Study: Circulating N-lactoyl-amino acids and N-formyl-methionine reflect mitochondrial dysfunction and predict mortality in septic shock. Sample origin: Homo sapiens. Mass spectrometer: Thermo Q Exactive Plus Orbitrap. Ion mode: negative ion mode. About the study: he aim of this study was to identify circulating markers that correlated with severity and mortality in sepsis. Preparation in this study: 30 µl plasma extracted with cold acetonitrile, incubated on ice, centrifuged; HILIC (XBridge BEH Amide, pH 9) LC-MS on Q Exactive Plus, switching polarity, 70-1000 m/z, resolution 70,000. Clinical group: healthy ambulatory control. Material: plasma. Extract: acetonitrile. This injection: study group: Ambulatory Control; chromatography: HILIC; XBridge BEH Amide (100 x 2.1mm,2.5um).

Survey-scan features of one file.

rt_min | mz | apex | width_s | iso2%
5.28 | 278.125 | 1.4e6 | 6 | -
5.28 | 284.145 | 1.1e6 | 6 | -
5.28 | 116.929 | 1.1e6 | 18 | -
5.28 | 249.024 | 8.8e5 | 7 | -
5.28 | 116.072 | 8.1e5 | 11 | -
5.30 | 335.050 | 3.7e7 | 5 | 1
5.30 | 165.005 | 6.0e6 | 5 | 12
5.30 | 357.032 | 3.1e6 | 5 | -
5.30 | 315.042 | 2.1e6 | 7 | -
5.30 | 143.035 | 1.5e6 | 12 | -
5.30 | 154.966 | 1.4e6 | 5 | -
5.30 | 181.000 | 1.4e6 | 5 | -
5.32 | 323.079 | 2.7e6 | 6 | -
5.32 | 165.040 | 2.6e6 | 6 | 3
5.32 | 329.100 | 2.2e6 | 6 | -
5.32 | 303.058 | 1.5e6 | 6 | -
5.32 | 279.053 | 1.1e6 | 5 | -
5.34 | 83.025 | 1.0e6 | 7 | -
5.34 | 101.061 | 8.3e5 | 19 | -
5.36 | 149.046 | 6.3e6 | 5 | -
5.43 | 181.072 | 2.5e6 | 5 | -
5.43 | 142.975 | 2.0e6 | 4 | -
5.43 | 167.066 | 1.6e6 | 6 | -
5.43 | 137.996 | 1.5e6 | 5 | -
5.43 | 71.014 | 1.5e6 | 10 | -
5.44 | 156.991 | 3.0e8 | 5 | 8
5.44 | 191.056 | 1.2e6 | 6 | -
5.46 | 142.975 | 2.8e6 | 12 | 10
5.46 | 392.880 | 1.2e6 | 16 | 29
5.48 | 254.968 | 1.6e7 | 12 | 15
5.48 | 548.899 | 5.3e6 | 8 | 36
5.48 | 310.935 | 4.8e6 | 14 | 20
5.48 | 88.040 | 4.3e6 | 5 | -
5.48 | 408.911 | 3.6e6 | 13 | 30
5.48 | 114.980 | 2.8e6 | 8 | 8
5.48 | 156.985 | 2.3e6 | 6 | -
5.48 | 158.970 | 2.1e6 | 19 | -
5.48 | 646.876 | 1.9e6 | 8 | 38
5.48 | 506.888 | 1.7e6 | 13 | 37
5.48 | 686.811 | 1.0e6 | 10 | 53
5.48 | 101.061 | 8.4e5 | 12 | -
5.48 | 588.834 | 7.8e5 | 14 | 44
5.50 | 352.945 | 3.1e7 | 10 | 21
5.50 | 450.922 | 1.6e7 | 9 | 26
5.50 | 139.976 | 5.7e6 | 14 | 7
5.50 | 158.995 | 2.6e6 | 14 | 8
5.50 | 156.998 | 2.2e6 | 14 | -
5.50 | 335.930 | 8.2e5 | 12 | 24
5.52 | 156.984 | 2.1e6 | 14 | -
5.52 | 156.996 | 1.9e6 | 12 | -
5.52 | 130.051 | 1.4e6 | 6 | -
5.52 | 157.055 | 1.4e6 | 8 | 6
5.52 | 580.936 | 1.3e6 | 7 | 32
5.54 | 91.051 | 6.4e7 | 3 | -
5.54 | 88.041 | 4.5e7 | 5 | 3
5.54 | 189.028 | 4.3e7 | 8 | 8
5.54 | 186.017 | 3.0e7 | 7 | 8
5.54 | 218.054 | 1.5e7 | 6 | 7
5.54 | 221.064 | 1.1e7 | 6 | -
5.54 | 215.044 | 5.4e6 | 6 | 7
5.54 | 384.982 | 4.3e6 | 7 | 22
5.54 | 381.972 | 3.3e6 | 7 | 19
5.54 | 482.959 | 2.6e6 | 7 | 28
5.54 | 287.005 | 1.9e6 | 7 | -
5.54 | 479.949 | 1.9e6 | 7 | 28
5.54 | 283.995 | 1.4e6 | 7 | 14
5.54 | 414.008 | 9.5e5 | 6 | -
5.54 | 577.926 | 8.8e5 | 7 | 32
5.56 | 88.041 | 4.4e7 | 7 | 3
5.56 | 114.980 | 2.6e6 | 5 | -
5.56 | 156.927 | 8.7e5 | 7 | -
5.58 | 91.051 | 5.2e7 | 7 | 1
5.58 | 228.039 | 5.0e6 | 5 | 9
5.58 | 260.076 | 1.4e6 | 6 | -
5.58 | 231.058 | 1.1e6 | 6 | -
5.58 | 257.066 | 1.1e6 | 6 | -
5.58 | 133.081 | 9.4e5 | 7 | -
5.60 | 130.062 | 4.3e6 | 5 | -
5.60 | 294.903 | 1.8e6 | 18 | -
5.60 | 137.996 | 1.7e6 | 15 | -
5.60 | 212.957 | 8.9e5 | 18 | -
5.62 | 114.980 | 2.7e6 | 8 | -
5.62 | 89.025 | 2.7e6 | 12 | -
5.62 | 119.017 | 9.2e5 | 6 | -
5.64 | 216.028 | 6.3e6 | 6 | 7
5.64 | 248.065 | 2.3e6 | 5 | -
5.64 | 173.093 | 2.0e6 | 6 | -
5.64 | 245.055 | 1.7e6 | 5 | -
5.66 | 275.065 | 9.9e6 | 5 | 7
5.66 | 298.114 | 6.4e6 | 6 | -
5.66 | 304.135 | 5.2e6 | 6 | -
5.66 | 229.176 | 3.6e6 | 6 | -
5.66 | 165.040 | 3.5e6 | 7 | -
5.66 | 195.051 | 2.2e6 | 7 | -
5.66 | 83.025 | 1.2e6 | 6 | -
5.66 | 156.007 | 1.1e6 | 5 | -
5.68 | 118.051 | 7.8e7 | 6 | 1
5.68 | 220.119 | 3.1e6 | 6 | -
5.68 | 135.030 | 1.9e6 | 7 | -
5.68 | 145.014 | 1.7e6 | 5 | -
5.68 | 146.082 | 1.6e6 | 6 | -
5.68 | 152.120 | 1.6e6 | 6 | -
5.68 | 101.025 | 1.4e6 | 7 | -
5.68 | 218.007 | 7.8e5 | 5 | -
5.70 | 259.091 | 4.6e6 | 3 | -
5.70 | 315.042 | 1.8e6 | 7 | -
5.70 | 101.061 | 8.8e5 | 43 | -
5.70 | 182.032 | 7.9e5 | 7 | -
5.72 | 200.054 | 3.2e7 | 5 | -
5.72 | 282.057 | 2.7e6 | 5 | -
5.72 | 238.994 | 2.1e6 | 5 | -
5.72 | 173.053 | 1.9e6 | 8 | -
5.72 | 170.043 | 1.5e6 | 5 | -
5.72 | 360.990 | 1.1e6 | 5 | -
5.72 | 215.065 | 9.8e5 | 3 | -
5.72 | 278.986 | 8.8e5 | 3 | -
5.74 | 320.997 | 6.7e6 | 6 | 6
5.74 | 403.000 | 5.6e6 | 7 | -
5.74 | 141.010 | 4.0e6 | 9 | -
5.74 | 485.003 | 4.0e6 | 9 | 9
5.74 | 567.006 | 3.0e6 | 8 | 9
5.74 | 364.060 | 1.6e6 | 6 | -
5.74 | 141.008 | 1.3e6 | 16 | -
5.74 | 731.013 | 1.2e6 | 7 | -
5.74 | 141.007 | 9.5e5 | 13 | -
5.75 | 156.028 | 1.3e7 | 7 | -
5.75 | 158.034 | 7.3e6 | 7 | -
5.75 | 74.025 | 4.8e6 | 8 | -
5.75 | 320.034 | 4.4e6 | 7 | -
5.75 | 402.037 | 3.6e6 | 7 | -
5.75 | 76.032 | 3.2e6 | 6 | -
5.75 | 484.040 | 2.5e6 | 7 | -
5.75 | 238.031 | 2.2e6 | 7 | -
5.75 | 649.009 | 2.1e6 | 8 | -
5.75 | 568.050 | 9.6e5 | 7 | -
5.75 | 648.046 | 8.5e5 | 6 | -
5.77 | 141.011 | 5.4e6 | 14 | -
5.77 | 322.041 | 2.3e6 | 7 | -
5.77 | 404.044 | 2.3e6 | 7 | -
5.77 | 566.043 | 1.6e6 | 7 | -
5.77 | 486.047 | 1.5e6 | 7 | -
5.77 | 240.038 | 1.4e6 | 7 | -
5.77 | 455.014 | 8.6e5 | 36 | -
5.79 | 140.960 | 2.1e6 | 6 | -
5.81 | 74.025 | 2.5e6 | 6 | -
5.81 | 879.044 | 1.4e6 | 21 | -
5.81 | 305.042 | 1.2e6 | 36 | -
5.81 | 387.052 | 9.6e5 | 34 | -
5.81 | 125.005 | 9.5e5 | 28 | -
5.81 | 82.003 | 9.5e5 | 8 | -
5.81 | 223.032 | 8.4e5 | 34 | -
5.81 | 798.045 | 7.9e5 | 15 | -
5.83 | 141.017 | 7.8e8 | 17 | -
5.83 | 551.032 | 3.6e7 | 22 | 4
5.83 | 633.035 | 1.8e7 | 22 | 5
5.83 | 715.039 | 9.7e6 | 21 | -
5.83 | 389.031 | 3.0e6 | 36 | -
5.83 | 903.006 | 1.9e6 | 14 | -
5.83 | 291.008 | 1.9e6 | 36 | -
5.83 | 373.011 | 1.7e6 | 34 | -
5.83 | 985.008 | 1.1e6 | 10 | -
5.83 | 209.004 | 9.4e5 | 36 | -
5.83 | 387.047 | 9.4e5 | 33 | -
5.85 | 370.011 | 1.4e6 | 36 | -
5.85 | 116.972 | 9.4e5 | 38 | -
5.85 | 305.038 | 9.4e5 | 34 | -
5.91 | 145.062 | 4.8e7 | 6 | 1
5.91 | 227.065 | 4.1e7 | 7 | 1
5.91 | 309.068 | 1.3e7 | 7 | -
5.91 | 391.071 | 1.0e7 | 7 | 3
5.91 | 473.074 | 7.1e6 | 7 | -
5.91 | 555.077 | 4.1e6 | 7 | -
5.91 | 127.051 | 2.8e6 | 6 | -
5.91 | 167.044 | 2.8e6 | 7 | -
5.91 | 637.080 | 2.5e6 | 7 | -
5.91 | 249.047 | 2.3e6 | 6 | -
5.91 | 719.083 | 1.9e6 | 6 | -
5.91 | 331.050 | 1.6e6 | 6 | -
5.91 | 413.053 | 1.6e6 | 7 | -
5.91 | 313.113 | 1.4e6 | 5 | -
5.91 | 128.035 | 1.3e6 | 6 | -
5.91 | 495.056 | 1.0e6 | 6 | -
5.91 | 140.997 | 9.5e5 | 25 | -
5.91 | 210.050 | 8.5e5 | 7 | -
5.91 | 801.086 | 8.0e5 | 7 | -
5.93 | 140.960 | 2.4e6 | 7 | -
5.95 | 154.062 | 5.8e6 | 7 | -
5.95 | 141.073 | 3.8e6 | 17 | -
5.95 | 236.065 | 3.2e6 | 9 | -
5.95 | 318.069 | 8.3e5 | 8 | -
5.96 | 107.045 | 4.0e6 | 3 | -
5.96 | 268.042 | 1.3e6 | 7 | -
5.98 | 186.038 | 7.2e6 | 8 | -
5.98 | 189.048 | 6.6e6 | 7 | -
5.98 | 104.036 | 4.1e6 | 7 | -
5.98 | 350.045 | 1.4e6 | 8 | -
5.98 | 353.055 | 1.4e6 | 8 | -
5.98 | 271.052 | 1.2e6 | 7 | -
5.98 | 435.058 | 1.0e6 | 7 | -
5.98 | 432.048 | 9.4e5 | 8 | -
6.00 | 127.001 | 5.5e6 | 38 | -
6.00 | 154.062 | 3.6e6 | 7 | -
6.00 | 131.046 | 1.9e6 | 8 | -
6.00 | 213.049 | 1.8e6 | 9 | -
6.04 | 141.073 | 3.4e6 | 10 | -
6.04 | 215.068 | 1.7e6 | 6 | -
6.04 | 237.049 | 9.0e5 | 6 | -
6.10 | 250.081 | 1.6e6 | 7 | -
6.10 | 146.046 | 1.3e6 | 6 | -
6.10 | 338.095 | 1.1e6 | 6 | -
6.12 | 256.092 | 2.5e6 | 6 | -
6.12 | 174.088 | 2.1e6 | 6 | -
6.12 | 168.078 | 1.6e6 | 8 | -
6.12 | 131.083 | 1.6e6 | 6 | -
6.18 | 122.022 | 2.2e6 | 37 | -
6.19 | 141.072 | 3.2e6 | 9 | -
6.19 | 762.961 | 1.0e6 | 13 | -
6.21 | 141.012 | 4.4e6 | 29 | -
6.21 | 797.042 | 3.6e6 | 11 | -
6.21 | 780.001 | 8.0e5 | 9 | -
6.23 | 305.023 | 1.8e8 | 36 | 2
6.23 | 99.007 | 1.4e7 | 43 | -
6.23 | 345.016 | 1.2e7 | 34 | -
6.23 | 263.013 | 1.1e7 | 36 | 2
6.23 | 427.019 | 8.1e6 | 33 | -
6.23 | 410.987 | 5.0e6 | 33 | 3
6.23 | 739.000 | 4.9e6 | 10 | 6
6.23 | 903.006 | 2.1e6 | 9 | -
6.23 | 615.995 | 1.9e6 | 9 | -
6.23 | 591.025 | 1.8e6 | 13 | -
6.23 | 206.005 | 1.6e6 | 37 | -
6.23 | 750.981 | 1.3e6 | 9 | -
6.23 | 926.967 | 1.2e6 | 10 | -
6.23 | 627.976 | 1.1e6 | 11 | -
6.23 | 844.964 | 1.0e6 | 11 | -
6.23 | 696.989 | 9.8e5 | 20 | -
6.23 | 614.986 | 9.7e5 | 21 | -
6.23 | 961.048 | 8.0e5 | 9 | -
6.25 | 141.017 | 7.8e8 | 21 | -
6.25 | 387.027 | 1.3e8 | 36 | -
6.25 | 223.020 | 1.2e8 | 37 | 1
6.25 | 469.030 | 7.1e7 | 34 | 3
6.25 | 124.002 | 2.4e7 | 38 | -
6.25 | 574.994 | 7.5e6 | 13 | -
6.25 | 143.021 | 7.0e6 | 38 | -
6.25 | 656.997 | 7.0e6 | 11 | 4
6.25 | 492.991 | 5.8e6 | 31 | -
6.25 | 509.022 | 5.7e6 | 33 | -
6.25 | 821.003 | 3.2e6 | 9 | 9
6.25 | 288.008 | 1.9e6 | 34 | -
6.25 | 697.998 | 1.6e6 | 9 | -
6.25 | 709.979 | 1.6e6 | 9 | -
6.25 | 668.977 | 1.3e6 | 11 | -
6.25 | 985.008 | 1.1e6 | 9 | -
6.25 | 791.982 | 1.1e6 | 9 | -
6.25 | 832.984 | 9.4e5 | 9 | -
6.27 | 181.010 | 1.8e7 | 38 | -
6.29 | 140.963 | 2.2e6 | 9 | -
6.29 | 328.984 | 1.7e6 | 22 | -
6.31 | 179.056 | 3.4e7 | 3 | -
6.31 | 239.078 | 2.9e7 | 3 | -
6.31 | 499.041 | 5.7e6 | 6 | 14
6.31 | 581.044 | 3.0e6 | 5 | 16
6.31 | 246.981 | 2.0e6 | 25 | -
6.31 | 663.047 | 1.5e6 | 5 | -
6.31 | 119.017 | 1.4e6 | 3 | -
6.31 | 236.065 | 1.3e6 | 5 | -
6.31 | 222.062 | 1.3e6 | 3 | -
6.31 | 413.171 | 1.2e6 | 5 | -
6.31 | 227.065 | 1.1e6 | 5 | -
6.33 | 335.035 | 2.7e7 | 6 | 12
6.33 | 156.023 | 2.2e7 | 6 | -
6.33 | 154.062 | 2.0e7 | 5 | -
6.33 | 417.038 | 9.4e6 | 6 | 12
6.33 | 145.062 | 6.8e6 | 6 | -
6.33 | 168.078 | 3.8e6 | 8 | -
6.33 | 157.022 | 3.3e6 | 6 | -
6.33 | 343.125 | 2.4e6 | 3 | -
6.33 | 375.027 | 2.3e6 | 6 | 13
6.33 | 161.046 | 2.2e6 | 5 | -
6.33 | 104.036 | 1.6e6 | 7 | -
6.33 | 155.002 | 1.6e6 | 23 | -
6.33 | 83.025 | 1.2e6 | 7 | -
6.33 | 118.051 | 1.1e6 | 3 | -
6.33 | 131.046 | 9.3e5 | 3 | -
6.33 | 353.149 | 9.2e5 | 3 | -
6.33 | 174.088 | 9.1e5 | 3 | -
6.33 | 166.984 | 8.6e5 | 3 | -
6.35 | 313.053 | 5.6e7 | 6 | 14
6.35 | 315.042 | 3.7e6 | 6 | -
6.35 | 291.084 | 1.7e6 | 7 | -
6.35 | 343.995 | 1.5e6 | 5 | -
6.35 | 195.051 | 1.0e6 | 10 | -
6.35 | 135.030 | 9.1e5 | 21 | -
6.47 | 99.007 | 5.0e6 | 9 | -
6.49 | 96.960 | 2.2e6 | 5 | -
6.53 | 136.033 | 3.9e6 | 11 | -
6.53 | 133.014 | 2.6e6 | 11 | -
6.55 | 96.960 | 6.7e7 | 4 | 4
6.55 | 194.928 | 1.1e7 | 5 | -
6.55 | 118.942 | 3.4e6 | 7 | -
6.55 | 216.910 | 2.6e6 | 5 | -
6.55 | 200.945 | 1.6e6 | 9 | -
6.55 | 149.009 | 9.2e5 | 5 | -
6.55 | 88.988 | 8.3e5 | 4 | -
6.55 | 178.963 | 8.0e5 | 7 | -
6.59 | 116.929 | 8.0e5 | 18 | -
6.61 | 154.062 | 1.9e6 | 5 | -
6.61 | 172.958 | 8.7e5 | 4 | -
6.64 | 315.042 | 4.2e6 | 7 | -
6.64 | 296.038 | 2.2e6 | 5 | -
6.64 | 129.019 | 8.5e5 | 5 | -
6.66 | 389.051 | 5.2e6 | 3 | -
6.66 | 605.157 | 1.3e6 | 5 | -
6.67 | 313.066 | 6.7e6 | 7 | -
6.69 | 145.038 | 5.6e6 | 6 | -
6.69 | 273.073 | 2.2e6 | 7 | -
6.69 | 583.174 | 1.5e6 | 6 | -
6.69 | 123.043 | 1.5e6 | 5 | -
6.69 | 187.072 | 1.1e6 | 7 | -
6.69 | 233.078 | 1.0e6 | 8 | -
6.69 | 215.068 | 9.0e5 | 8 | -
6.69 | 143.083 | 8.5e5 | 6 | -
6.69 | 145.540 | 8.0e5 | 6 | -
6.71 | 291.084 | 9.9e8 | 7 | 2
6.71 | 329.031 | 2.1e8 | 7 | 1
6.71 | 164.012 | 1.9e8 | 6 | -
6.71 | 621.121 | 1.2e7 | 6 | 6
6.71 | 659.068 | 8.6e6 | 6 | 4
6.71 | 329.532 | 6.5e6 | 6 | -
6.71 | 494.049 | 6.0e6 | 6 | -
6.71 | 351.012 | 5.1e6 | 9 | -
6.71 | 166.008 | 4.1e6 | 6 | -
6.71 | 333.023 | 3.6e6 | 7 | -
6.71 | 72.772 | 2.8e6 | 7 | -
6.71 | 247.094 | 2.5e6 | 6 | -
6.71 | 340.021 | 1.7e6 | 6 | -
6.71 | 164.510 | 1.6e6 | 6 | 37
6.71 | 951.158 | 1.4e6 | 5 | 10
6.71 | 721.068 | 1.1e6 | 6 | -
6.71 | 88.040 | 1.0e6 | 7 | -
6.71 | 643.104 | 9.1e5 | 9 | -
6.71 | 159.114 | 8.7e5 | 6 | -
6.73 | 165.010 | 9.1e5 | 7 | -
6.75 | 290.914 | 8.1e5 | 8 | -
6.83 | 191.020 | 9.2e7 | 9 | 1
6.83 | 111.009 | 6.3e6 | 9 | 1
6.83 | 136.033 | 1.0e6 | 5 | -
6.85 | 173.009 | 1.4e6 | 11 | -
6.95 | 343.995 | 4.6e6 | 26 | -
6.95 | 136.033 | 1.4e6 | 29 | -
6.95 | 99.007 | 1.1e6 | 80 | -
6.95 | 101.061 | 8.9e5 | 293 | -
6.97 | 315.042 | 3.4e6 | 22 | 2
7.08 | 239.017 | 5.7e6 | 12 | 9
7.97 | 172.958 | 2.0e6 | 51 | -
8.06 | 255.108 | 1.0e6 | 15 | -
8.10 | 173.104 | 8.5e6 | 13 | -
8.12 | 131.083 | 6.8e6 | 16 | -
8.12 | 315.042 | 2.2e6 | 24 | 2
8.12 | 154.062 | 9.2e5 | 16 | 2
8.18 | 145.098 | 2.5e7 | 12 | -
8.18 | 146.102 | 1.6e6 | 12 | -
8.20 | 319.064 | 9.1e5 | 16 | 6
8.30 | 172.958 | 2.1e6 | 20 | -
8.54 | 172.958 | 2.2e6 | 13 | -
8.54 | 155.002 | 8.9e5 | 93 | -
8.69 | 172.958 | 2.2e6 | 9 | -
8.76 | 96.970 | 1.3e6 | 262 | -
8.80 | 155.002 | 9.0e5 | 17 | -
8.82 | 172.958 | 2.2e6 | 26 | -
9.02 | 344.998 | 9.6e5 | 56 | -
9.10 | 191.020 | 1.4e7 | 83 | -
9.10 | 343.995 | 8.4e6 | 55 | -
9.10 | 155.002 | 8.9e5 | 14 | -
9.12 | 111.009 | 9.9e5 | 85 | -
9.23 | 155.002 | 9.2e5 | 8 | -
9.25 | 172.958 | 2.1e6 | 10 | -
9.47 | 172.958 | 2.3e6 | 13 | -
9.58 | 172.958 | 2.5e6 | 5 | -
9.69 | 89.025 | 1.0e6 | 228 | -
9.71 | 155.002 | 9.4e5 | 16 | -
9.71 | 116.929 | 7.9e5 | 49 | -
9.78 | 172.958 | 2.7e6 | 10 | -
9.84 | 155.002 | 8.9e5 | 20 | -
9.91 | 172.958 | 2.7e6 | 8 | -
10.02 | 172.958 | 2.8e6 | 9 | -
10.32 | 172.958 | 2.8e6 | 16 | -
10.39 | 89.025 | 1.0e6 | 17 | -
10.41 | 172.958 | 2.9e6 | 11 | -
10.50 | 141.017 | 2.4e6 | 239 | -
10.61 | 172.958 | 2.8e6 | 7 | -
10.76 | 172.958 | 2.7e6 | 8 | -
10.96 | 172.958 | 2.7e6 | 8 | -
11.03 | 172.958 | 3.1e6 | 12 | -
11.03 | 89.025 | 1.0e6 | 40 | -
11.56 | 89.025 | 1.0e6 | 21 | -
11.56 | 116.929 | 8.3e5 | 26 | -
11.98 | 172.958 | 3.3e6 | 54 | -
11.98 | 89.025 | 1.1e6 | 28 | -
